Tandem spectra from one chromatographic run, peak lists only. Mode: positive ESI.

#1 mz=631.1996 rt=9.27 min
BIG PEAKS | 537.238 582.218
MID-SIZE PEAKS | 163.153 236.237 237.156 514.294 537.214 538.259 555.251 555.266

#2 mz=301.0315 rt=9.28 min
BIG PEAKS | 199.894 205.164 217.978 254.167 261.103 262.024 262.148 283.202 283.226 299.305

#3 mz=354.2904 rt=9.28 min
BIG PEAKS | 156.105 175.133 217.072 222.846 247.247 265.264 315.206 319.297 338.301 338.326

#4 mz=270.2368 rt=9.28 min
BIG PEAKS | 158.154
MID-SIZE PEAKS | 159.156

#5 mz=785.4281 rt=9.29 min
BIG PEAKS | 519.290 519.313 534.287
MID-SIZE PEAKS | 491.258 492.270 507.250 507.272 519.270 520.298 533.272

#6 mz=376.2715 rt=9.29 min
BIG PEAKS | 173.134 205.159 250.185 255.101 256.245 319.200 331.266 337.238 344.221 361.251

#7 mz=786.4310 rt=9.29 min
BIG PEAKS | 184.065 507.254 507.281 519.280 519.304 521.312 558.656 745.705
MID-SIZE PEAKS | 520.291 753.529

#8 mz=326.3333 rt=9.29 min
BIG PEAKS | 243.884 245.885
MID-SIZE PEAKS | 244.884 245.874
SMALL PEAKS | 215.887 246.879 247.879

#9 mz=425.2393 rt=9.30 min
BIG PEAKS | 309.281
MID-SIZE PEAKS | 165.090 165.097 276.941 301.135 310.286 315.124 324.327 383.210 385.185

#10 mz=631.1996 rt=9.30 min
BIG PEAKS | 233.158 236.247 254.268 264.267 287.195 349.234 404.315 475.340 483.862 572.548

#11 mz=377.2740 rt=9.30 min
BIG PEAKS | 322.243 331.324 336.271 337.114 337.234 338.257 339.156 344.230 358.253 361.235

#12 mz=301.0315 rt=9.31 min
BIG PEAKS | 185.112 217.885 221.144 224.155 240.271 242.168 263.116 264.079 273.053 284.209

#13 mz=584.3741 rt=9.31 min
BIG PEAKS | 157.102 173.134 187.147 203.136 221.156 223.149 233.147 261.171 439.316
MID-SIZE PEAKS | 233.158

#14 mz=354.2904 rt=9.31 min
BIG PEAKS | 175.131 176.128 195.126 227.190 236.163 302.301 304.769 312.143 317.049 336.306

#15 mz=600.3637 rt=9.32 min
BIG PEAKS | 165.089 171.116 203.144 217.156 221.155 233.155 303.194 352.244 353.246 365.256

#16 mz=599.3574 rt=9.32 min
BIG PEAKS | 157.102 203.144 221.153 352.240
MID-SIZE PEAKS | 165.093 173.128 247.174 365.253 503.355 507.363

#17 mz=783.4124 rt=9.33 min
BIG PEAKS | 519.289 519.310
MID-SIZE PEAKS | 287.160 341.276 427.266 505.235 520.284 520.303
SMALL PEAKS | 223.151 263.167

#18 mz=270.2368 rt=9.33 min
BIG PEAKS | 158.153 158.161
MID-SIZE PEAKS | 159.152 228.238 230.246

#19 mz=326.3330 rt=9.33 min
BIG PEAKS | 243.884 245.884
MID-SIZE PEAKS | 215.889
SMALL PEAKS | 204.855 244.880 244.891 247.875

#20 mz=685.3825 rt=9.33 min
BIG PEAKS | 189.173 223.084 249.142 282.061 311.312 325.269 341.016 342.016 453.317 649.472

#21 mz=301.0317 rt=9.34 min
BIG PEAKS | 157.111 169.961 182.112 241.085 255.143 257.225 259.118 282.161 283.172 287.116

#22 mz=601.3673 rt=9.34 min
BIG PEAKS | 157.098 159.113 167.106 171.120 223.147 227.152 233.148
MID-SIZE PEAKS | 210.139 233.159 338.155

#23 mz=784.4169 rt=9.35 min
BIG PEAKS | 248.224 370.683 379.286 442.446 519.285 519.319 520.998 561.466 595.299 750.751

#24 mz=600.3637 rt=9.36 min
BIG PEAKS | 167.104 191.148 221.147 221.160 233.145 239.154 246.174 259.157 299.199 567.414

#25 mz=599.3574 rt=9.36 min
BIG PEAKS | 155.103 157.110 169.099 187.112 221.155
MID-SIZE PEAKS | 173.097 181.098 189.134 222.155 263.176

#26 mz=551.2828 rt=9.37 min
BIG PEAKS | 206.081 239.173 249.146 299.248 301.301 320.246 383.177 384.198 423.256 513.242

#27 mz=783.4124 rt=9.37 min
BIG PEAKS | 262.259 289.173 313.268 505.245 519.285 519.305 524.392 543.469 602.141 738.493

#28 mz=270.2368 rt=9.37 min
BIG PEAKS | 158.155
MID-SIZE PEAKS | 228.232 230.252 246.961 254.260 255.212
SMALL PEAKS | 210.761 230.238

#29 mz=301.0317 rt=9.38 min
BIG PEAKS | 171.122 177.154 201.106 223.018 260.173 261.027 261.136 263.251 275.133 282.224

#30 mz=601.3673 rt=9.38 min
BIG PEAKS | 159.121 171.111 197.129 209.130 248.171 311.201 311.297 319.228 327.965 340.359

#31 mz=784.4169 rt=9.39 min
BIG PEAKS | 519.294
MID-SIZE PEAKS | 243.087 287.164 491.265 505.251 520.300
SMALL PEAKS | 287.156 287.179 521.293 581.966

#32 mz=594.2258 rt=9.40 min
BIG PEAKS | 533.256 534.259
SMALL PEAKS | 535.262

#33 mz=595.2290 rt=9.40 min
BIG PEAKS | 534.259
MID-SIZE PEAKS | 535.263

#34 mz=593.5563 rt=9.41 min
BIG PEAKS | 533.256
MID-SIZE PEAKS | 534.259

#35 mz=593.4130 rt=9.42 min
BIG PEAKS | 533.256
MID-SIZE PEAKS | 534.260

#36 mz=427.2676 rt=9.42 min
BIG PEAKS | 311.296
MID-SIZE PEAKS | 179.109 309.273 309.287
SMALL PEAKS | 165.087 165.098 301.145 310.280 312.297 372.254

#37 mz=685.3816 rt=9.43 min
BIG PEAKS | 151.079 197.080 281.058 312.275 341.009 342.030 443.329 500.332 511.289 537.343

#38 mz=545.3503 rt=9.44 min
BIG PEAKS | 419.274 419.298 486.383
MID-SIZE PEAKS | 277.175 378.295 411.311 449.340 457.336 471.335 513.312

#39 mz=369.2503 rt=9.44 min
BIG PEAKS | 161.130 175.152 201.170 233.222 243.217 267.000 355.069

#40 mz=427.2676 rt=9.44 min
BIG PEAKS | 311.296
MID-SIZE PEAKS | 309.278 309.290
SMALL PEAKS | 301.147 312.288 312.308 320.297 324.320 385.190

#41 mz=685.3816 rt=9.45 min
BIG PEAKS | 208.031 223.082 283.269 341.012 349.169 435.292 489.289 507.276 642.803 648.436

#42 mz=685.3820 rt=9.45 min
BIG PEAKS | 643.221 643.253 643.279 644.260 645.268
MID-SIZE PEAKS | 341.032 395.221 613.397 643.326 670.524

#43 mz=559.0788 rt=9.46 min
BIG PEAKS | 276.988 286.248 287.208 307.282 331.127 342.336 388.198 487.308 519.248 522.391

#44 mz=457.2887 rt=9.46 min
BIG PEAKS | 172.122 457.295
MID-SIZE PEAKS | 172.110 315.165 413.303 415.274 419.322

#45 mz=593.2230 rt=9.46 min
BIG PEAKS | 463.313 533.237 533.267 534.256
MID-SIZE PEAKS | 250.204 264.271 393.225 425.349 448.325 523.357

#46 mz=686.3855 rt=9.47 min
BIG PEAKS | 437.339 569.345 644.251 645.264
MID-SIZE PEAKS | 184.079 269.251 336.223 447.313 543.391 590.925

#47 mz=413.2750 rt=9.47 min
BIG PEAKS | 212.053 307.217 341.264 371.168 373.159 383.272 383.290 384.277 399.228 413.274

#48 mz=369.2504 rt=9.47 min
BIG PEAKS | 161.129 175.150 201.160 217.196 233.226 243.218 287.274 355.073
MID-SIZE PEAKS | 177.167 267.009

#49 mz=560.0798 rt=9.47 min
BIG PEAKS | 199.130 233.117 282.298 283.274 296.122 384.284 392.959 428.240 519.304 523.407

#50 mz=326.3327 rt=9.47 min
BIG PEAKS | 243.883
MID-SIZE PEAKS | 245.879
SMALL PEAKS | 217.889 244.877 244.888 284.294 287.313

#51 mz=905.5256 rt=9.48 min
BIG PEAKS | 523.279 539.273 567.260 583.284 583.305
MID-SIZE PEAKS | 523.253 568.260 584.295 608.282 626.268

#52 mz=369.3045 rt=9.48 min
BIG PEAKS | 161.131 189.170 215.178 219.214 257.227
MID-SIZE PEAKS | 163.138 261.258 287.265 288.282 324.321

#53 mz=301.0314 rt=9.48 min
BIG PEAKS | 183.104 187.100 191.064 212.228 216.047 235.020 256.167 262.080 267.208 285.190

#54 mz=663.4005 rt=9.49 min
BIG PEAKS | 495.269 551.337
MID-SIZE PEAKS | 439.201 496.279 552.341 607.380
SMALL PEAKS | 495.303 497.269 607.399 608.398

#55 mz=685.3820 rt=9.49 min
BIG PEAKS | 313.303 343.030 474.300 643.256
MID-SIZE PEAKS | 243.200 269.255 521.442 599.347 644.271 648.449

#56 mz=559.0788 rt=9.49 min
BIG PEAKS | 173.124 237.232 295.149 316.696 369.053 411.327 418.255 485.324 524.730 541.382

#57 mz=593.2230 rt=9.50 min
BIG PEAKS | 447.322 463.306 533.275 534.453 552.341
MID-SIZE PEAKS | 187.094 291.167 495.262 533.244 551.334

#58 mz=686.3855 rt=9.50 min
BIG PEAKS | 207.023 261.077 301.149 343.211 351.224 375.234 431.092 431.283 435.280 643.272

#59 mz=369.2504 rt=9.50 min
BIG PEAKS | 161.131 163.149 175.153 217.192 233.221 243.208 243.217 287.275 339.251 369.256

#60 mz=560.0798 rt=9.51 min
BIG PEAKS | 281.299 282.278 353.166 365.213 385.999 395.210 433.289 433.308 519.248
MID-SIZE PEAKS | 419.288

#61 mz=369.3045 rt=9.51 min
BIG PEAKS | 369.299
SMALL PEAKS | 161.129 161.139 219.214 243.221 259.254 283.269 297.241 313.298 339.252

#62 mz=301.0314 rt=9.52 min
BIG PEAKS | 163.155 166.121 177.158 184.107 222.238 239.105 247.240 260.051 261.270 263.214

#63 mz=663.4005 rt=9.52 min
BIG PEAKS | 495.268
MID-SIZE PEAKS | 439.203 496.262 497.280 551.319 551.338 552.341
SMALL PEAKS | 283.265 309.289 496.286

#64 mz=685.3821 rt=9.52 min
BIG PEAKS | 207.041 281.049 282.274 356.088 365.164 543.406 611.369 647.281 666.637 671.658

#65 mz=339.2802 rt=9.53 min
BIG PEAKS | 301.073 301.085
MID-SIZE PEAKS | 302.082 303.301 303.314 321.323
SMALL PEAKS | 157.123 163.149 177.167 321.307

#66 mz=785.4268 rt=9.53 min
BIG PEAKS | 491.269 507.255 519.286 519.318 535.298
MID-SIZE PEAKS | 516.403 520.292 535.266 535.331 536.286

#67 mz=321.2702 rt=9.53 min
BIG PEAKS | 303.305
MID-SIZE PEAKS | 151.148 163.145 177.162 177.171 205.197 281.044 304.307
SMALL PEAKS | 221.223 279.098

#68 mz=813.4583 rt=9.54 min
BIG PEAKS | 519.279 519.303 520.293 535.293
MID-SIZE PEAKS | 317.205 335.241 519.335 520.318 536.276 768.496

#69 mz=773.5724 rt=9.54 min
BIG PEAKS | 489.353 517.395
MID-SIZE PEAKS | 195.095 195.104 363.262 503.384 519.391 579.531 601.540 760.354

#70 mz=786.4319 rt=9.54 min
BIG PEAKS | 491.271 507.255 519.289 519.305 535.291
MID-SIZE PEAKS | 507.308 520.295 535.307 559.435 567.562

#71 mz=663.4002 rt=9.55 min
BIG PEAKS | 495.267 495.286 551.338
MID-SIZE PEAKS | 439.204 496.270 552.322 607.387 608.404
SMALL PEAKS | 309.287 440.222

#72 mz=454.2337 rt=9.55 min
BIG PEAKS | 169.049 227.126 315.145 315.164 337.176 371.161 373.173 413.266 417.282 437.319

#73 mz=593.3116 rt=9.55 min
BIG PEAKS | 337.131 441.300 447.320 520.377 534.263 547.369 552.365
MID-SIZE PEAKS | 295.151 371.992 543.359

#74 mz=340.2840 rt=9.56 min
BIG PEAKS | 301.075
MID-SIZE PEAKS | 302.079
SMALL PEAKS | 205.192 299.104 302.069 303.303 303.313

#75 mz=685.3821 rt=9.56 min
BIG PEAKS | 244.074 284.273 292.174 296.300 342.029 367.339 373.244 443.277 447.331 640.107

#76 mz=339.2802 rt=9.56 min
BIG PEAKS | 301.076
SMALL PEAKS | 191.176 299.123 302.075 302.090 303.308 322.325

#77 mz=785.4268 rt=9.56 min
BIG PEAKS | 405.714 507.252 519.283 519.303 520.288 535.303 652.127 713.661
MID-SIZE PEAKS | 554.504 685.561

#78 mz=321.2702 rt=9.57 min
BIG PEAKS | 177.171 209.087 221.229 229.115 233.135 241.017 241.888 247.237 283.050 284.294

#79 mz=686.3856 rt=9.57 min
BIG PEAKS | 222.079 255.233 343.022 376.206 425.338 447.372 521.458 533.163 568.855 645.374

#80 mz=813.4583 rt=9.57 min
BIG PEAKS | 519.285 519.307 520.302 535.294
MID-SIZE PEAKS | 511.240 519.333 520.323 535.326 536.289 536.314

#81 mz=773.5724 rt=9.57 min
BIG PEAKS | 252.082 260.204 307.231 461.310 467.376 489.362 489.386 517.386 518.400 611.484

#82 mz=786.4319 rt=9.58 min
BIG PEAKS | 507.260 519.295
MID-SIZE PEAKS | 249.113 265.179 277.177 508.282 519.321 521.299 559.468 786.443

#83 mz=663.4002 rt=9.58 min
BIG PEAKS | 495.270
MID-SIZE PEAKS | 283.259 439.192 496.270 551.335 552.337
SMALL PEAKS | 439.226 496.295 607.399 608.387

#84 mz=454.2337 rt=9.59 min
BIG PEAKS | 315.160 315.172 371.152 371.173 389.192 413.261 413.271 414.284 415.312 421.333

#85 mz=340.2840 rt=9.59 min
BIG PEAKS | 301.077
MID-SIZE PEAKS | 302.077
SMALL PEAKS | 301.132 302.090

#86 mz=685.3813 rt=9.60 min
BIG PEAKS | 151.114 207.029 221.160 253.107 348.239 561.235 595.358 643.242 644.255 667.780

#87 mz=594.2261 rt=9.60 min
BIG PEAKS | 533.255 534.258
SMALL PEAKS | 535.262

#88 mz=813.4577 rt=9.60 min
BIG PEAKS | 519.296 535.303
MID-SIZE PEAKS | 519.274 519.312
SMALL PEAKS | 291.169 423.662 519.330 536.274 624.455 674.209

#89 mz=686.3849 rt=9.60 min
BIG PEAKS | 175.152 181.119 311.292 343.015 433.282 461.423 537.511 572.241 642.424 644.259

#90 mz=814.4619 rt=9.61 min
BIG PEAKS | 335.250 519.290 520.304 535.283 535.306 651.474 745.524
MID-SIZE PEAKS | 442.306 457.203 633.527

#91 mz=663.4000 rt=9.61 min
BIG PEAKS | 495.266 495.286 551.334
MID-SIZE PEAKS | 283.264 439.208 496.269 496.289 497.273 552.340
SMALL PEAKS | 440.218

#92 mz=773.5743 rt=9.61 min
BIG PEAKS | 195.104 365.279 489.366 490.353 514.403 517.382 602.562 615.528 648.681
MID-SIZE PEAKS | 493.744

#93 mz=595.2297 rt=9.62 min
BIG PEAKS | 534.259
MID-SIZE PEAKS | 500.268 535.234 535.267
SMALL PEAKS | 221.153 339.195 420.290 431.725 499.254 507.368

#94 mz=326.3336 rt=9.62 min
BIG PEAKS | 284.297
MID-SIZE PEAKS | 243.883 245.883 285.295
SMALL PEAKS | 213.155 246.881

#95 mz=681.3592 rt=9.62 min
BIG PEAKS | 370.166 467.295 495.254 527.337 551.329 603.378 621.428 622.405 647.457
MID-SIZE PEAKS | 341.018

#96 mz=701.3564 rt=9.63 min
BIG PEAKS | 495.270 551.332 607.390 607.408 665.443
MID-SIZE PEAKS | 167.074 235.131 442.817 495.247 495.303

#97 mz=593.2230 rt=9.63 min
BIG PEAKS | 533.259
MID-SIZE PEAKS | 534.265 535.269
SMALL PEAKS | 235.076 266.168 269.247 419.234 535.974 551.341 564.229

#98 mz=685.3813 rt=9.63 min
BIG PEAKS | 221.084 283.268 341.029 381.168 466.400 473.319 614.447 667.455 685.374
MID-SIZE PEAKS | 221.070

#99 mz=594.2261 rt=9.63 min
BIG PEAKS | 533.242 533.261 534.242 534.269
MID-SIZE PEAKS | 447.307 461.223 487.252 535.265 592.630 594.219

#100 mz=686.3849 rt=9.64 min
BIG PEAKS | 177.111 195.089 282.280 291.182 315.203 344.831 388.309 568.153 573.486 653.445

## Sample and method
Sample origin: Zostera marina
Sample: extract: whole leaf, methanol ASE; material: leaf; method: UPLC-QTOF DDA MS/MS, 1 uL injection
Data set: Zostera 171106 CDWpeak 150-1200mz
